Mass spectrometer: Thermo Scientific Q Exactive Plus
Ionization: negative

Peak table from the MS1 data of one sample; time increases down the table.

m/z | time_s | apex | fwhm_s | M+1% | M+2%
84.9908 | 685 | 1.1e5 | 33 | - | -
527.3235 | 685 | 9.8e4 | 3 | - | -
146.9661 | 686 | 9.0e5 | 7 | - | -
483.3335 | 686 | 7.9e5 | 3 | 27 | 5
89.0245 | 686 | 6.0e5 | 25 | - | -
530.1307 | 686 | 5.0e5 | 4 | 28 | -
481.0912 | 686 | 3.9e5 | 3 | 25 | 28
915.4018 | 686 | 1.1e5 | 3 | 56 | -
590.0364 | 686 | 9.5e4 | 4 | 38 | -
375.1851 | 686 | 4.5e5 | 4 | 17 | 4
445.1145 | 687 | 1.0e6 | 3 | 25 | 4
323.1858 | 687 | 9.6e5 | 3 | 18 | -
508.3285 | 687 | 5.8e5 | 2 | 33 | -
497.3491 | 687 | 5.6e5 | 3 | 31 | 6
467.2114 | 687 | 4.3e5 | 3 | 29 | -
364.1981 | 687 | 9.7e4 | 4 | 21 | -
229.1449 | 687 | 9.2e5 | 4 | 13 | -
510.2537 | 687 | 5.4e5 | 3 | 28 | -
254.6235 | 687 | 1.2e5 | 4 | 41 | -
96.9600 | 687 | 9.2e4 | 8 | - | -
555.3118 | 688 | 3.6e5 | 3 | 31 | -
566.3163 | 688 | 1.1e5 | 2 | 38 | -
467.2653 | 689 | 2.5e5 | 3 | 29 | -
281.1034 | 689 | 1.5e5 | 13 | 18 | -
527.3233 | 690 | 1.2e5 | 3 | 30 | -
569.3338 | 691 | 5.6e5 | 3 | 33 | 8
483.2063 | 691 | 2.3e5 | 3 | 24 | -
281.1762 | 691 | 1.5e5 | 3 | 17 | -
552.1366 | 691 | 1.2e5 | 3 | 27 | -
299.1141 | 691 | 9.5e4 | 14 | - | -
286.2028 | 691 | 1.2e5 | 4 | - | -
415.0676 | 691 | 8.8e4 | 3 | 24 | -
489.1407 | 692 | 3.9e5 | 3 | 27 | -
331.1403 | 692 | 2.1e5 | 3 | 15 | -
423.2871 | 692 | 1.0e5 | 3 | 27 | -
513.3437 | 692 | 5.9e5 | 3 | 31 | 6
572.3265 | 692 | 5.6e5 | 3 | 33 | -
301.1561 | 692 | 3.3e5 | 3 | 17 | -
497.3125 | 692 | 2.9e5 | 3 | 23 | -
282.1327 | 692 | 2.6e5 | 4 | 12 | -
209.0611 | 692 | 1.6e5 | 3 | - | -
403.2492 | 692 | 1.0e5 | 3 | - | -
425.2008 | 693 | 3.3e5 | 3 | 27 | -
360.0757 | 693 | 1.1e5 | 5 | 14 | 14
298.1452 | 693 | 1.1e5 | 2 | - | -
448.3074 | 694 | 5.6e5 | 3 | 28 | -
637.2890 | 694 | 2.1e5 | 4 | 37 | -
371.2920 | 694 | 1.2e5 | 2 | - | -
478.3177 | 694 | 1.0e5 | 3 | 34 | -
325.2025 | 694 | 4.5e5 | 3 | 20 | -
537.2145 | 694 | 1.2e5 | 3 | - | -
551.3237 | 694 | 1.1e5 | 3 | - | -
533.1671 | 695 | 4.2e5 | 2 | 27 | -
459.0939 | 695 | 3.8e5 | 3 | 25 | -
480.2795 | 695 | 3.2e5 | 3 | 35 | -
491.3134 | 695 | 2.8e5 | 3 | 31 | 10
1017.5529 | 695 | 9.3e4 | 2 | 56 | -
503.1201 | 695 | 2.6e5 | 3 | 27 | -
355.2107 | 695 | 1.9e5 | 4 | 18 | -
511.2741 | 695 | 1.9e5 | 7 | 27 | -
451.2707 | 695 | 1.5e5 | 4 | 39 | -
495.3334 | 695 | 1.2e5 | 3 | 36 | -
124.0017 | 696 | 1.2e5 | 25 | - | -
1061.5807 | 696 | 1.0e5 | 3 | - | -
366.1748 | 696 | 9.5e4 | 3 | - | -
303.1352 | 696 | 9.4e4 | 5 | - | -
229.1447 | 697 | 6.4e5 | 3 | 12 | -
301.1561 | 697 | 3.3e5 | 3 | 17 | -
183.1028 | 697 | 2.8e5 | 3 | - | -
465.3223 | 697 | 2.4e5 | 3 | 33 | -
499.1981 | 697 | 1.4e5 | 6 | - | -
497.3489 | 697 | 5.8e5 | 4 | 34 | -
577.1931 | 697 | 3.4e5 | 3 | 30 | -
436.3072 | 697 | 3.3e5 | 3 | - | -
549.3556 | 697 | 2.3e5 | 4 | - | -
493.2246 | 697 | 1.1e5 | 4 | - | -
90.7327 | 698 | 7.8e5 | 2 | - | -
427.2163 | 698 | 6.5e5 | 4 | 31 | -
97.4390 | 698 | 3.5e5 | 5 | - | -
90.7311 | 698 | 2.8e5 | 2 | - | -
492.2590 | 698 | 2.6e5 | 3 | 26 | -
113.3229 | 698 | 1.9e5 | 3 | - | -
877.5675 | 698 | 1.8e5 | 2 | - | -
429.2430 | 698 | 1.7e5 | 3 | - | -
101.8215 | 698 | 1.7e5 | 3 | - | -
454.2631 | 698 | 1.1e5 | 3 | - | -
1149.6116 | 698 | 1.1e5 | 2 | - | -
96.9600 | 698 | 1.1e5 | 14 | - | -
84.0077 | 698 | 1.1e5 | 5 | - | -
553.2111 | 699 | 5.1e5 | 5 | 30 | 28
515.3049 | 699 | 4.6e5 | 5 | 26 | -
323.1868 | 699 | 4.6e5 | 3 | 19 | -
90.6195 | 699 | 3.2e5 | 3 | - | -
507.2054 | 699 | 2.8e5 | 4 | 39 | -
545.2797 | 699 | 2.4e5 | 4 | 34 | -
915.5478 | 699 | 2.1e5 | 3 | 79 | -
442.2818 | 699 | 1.9e5 | 4 | - | -
437.0819 | 699 | 1.8e5 | 4 | - | -
97.4399 | 699 | 1.8e5 | 5 | - | -
497.2946 | 699 | 1.5e5 | 5 | - | -
